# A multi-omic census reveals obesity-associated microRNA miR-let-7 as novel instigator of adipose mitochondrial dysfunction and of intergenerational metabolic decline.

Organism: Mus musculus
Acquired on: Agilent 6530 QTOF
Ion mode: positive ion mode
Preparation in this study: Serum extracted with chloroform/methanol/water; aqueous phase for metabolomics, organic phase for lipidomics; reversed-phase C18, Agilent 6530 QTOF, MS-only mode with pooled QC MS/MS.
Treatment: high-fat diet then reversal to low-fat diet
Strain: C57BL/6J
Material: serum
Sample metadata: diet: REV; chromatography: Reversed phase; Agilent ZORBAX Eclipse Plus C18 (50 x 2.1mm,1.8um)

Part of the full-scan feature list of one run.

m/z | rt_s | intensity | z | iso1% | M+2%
61.039 | 124 | 7.6e2 | - | - | -
186.077 | 124 | 1.5e3 | - | - | -
110.009 | 124 | 9.9e2 | - | - | -
139.964 | 124 | 9.1e2 | - | - | -
142.962 | 124 | 7.9e2 | - | - | -
180.988 | 124 | 7.8e2 | - | - | -
186.074 | 124 | 1.7e3 | - | - | -
130.966 | 124 | 9.8e2 | - | - | -
110.012 | 124 | 9.2e2 | - | - | -
167.014 | 125 | 1.3e3 | - | - | -
184.056 | 125 | 1.2e3 | - | - | -
162.108 | 125 | 8.4e2 | - | - | -
158.964 | 125 | 2.7e3 | - | - | -
167.011 | 125 | 1.1e3 | - | - | -
419.316 | 125 | 8.3e2 | - | - | -
120.065 | 125 | 7.8e2 | - | - | -
296.156 | 125 | 6.8e2 | - | - | -
87.045 | 126 | 2.8e3 | - | - | -
274.127 | 126 | 2.7e3 | - | - | -
313.041 | 126 | 2.6e3 | - | - | -
233.061 | 126 | 2.4e3 | - | - | -
335.028 | 126 | 1.3e3 | - | - | -
299.054 | 126 | 1.1e3 | - | - | -
203.971 | 126 | 8.4e2 | - | - | -
105.054 | 126 | 8.3e2 | - | - | -
197.999 | 126 | 7.0e2 | - | - | -
199.999 | 126 | 2.7e3 | - | - | -
149.019 | 126 | 2.5e3 | - | - | -
241.026 | 126 | 1.8e3 | - | - | -
127.037 | 126 | 1.8e3 | - | - | -
329.008 | 126 | 1.6e3 | - | - | -
943.996 | 126 | 1.5e3 | - | - | -
189.010 | 126 | 1.2e3 | - | - | -
59.052 | 126 | 9.9e2 | - | - | -
262.011 | 126 | 6.7e2 | - | - | -
185.040 | 126 | 1.2e3 | - | - | -
311.052 | 126 | 8.3e2 | - | - | -
273.157 | 126 | 7.8e2 | - | - | -
322.051 | 127 | 2.4e3 | - | - | -
247.049 | 127 | 6.7e2 | - | - | -
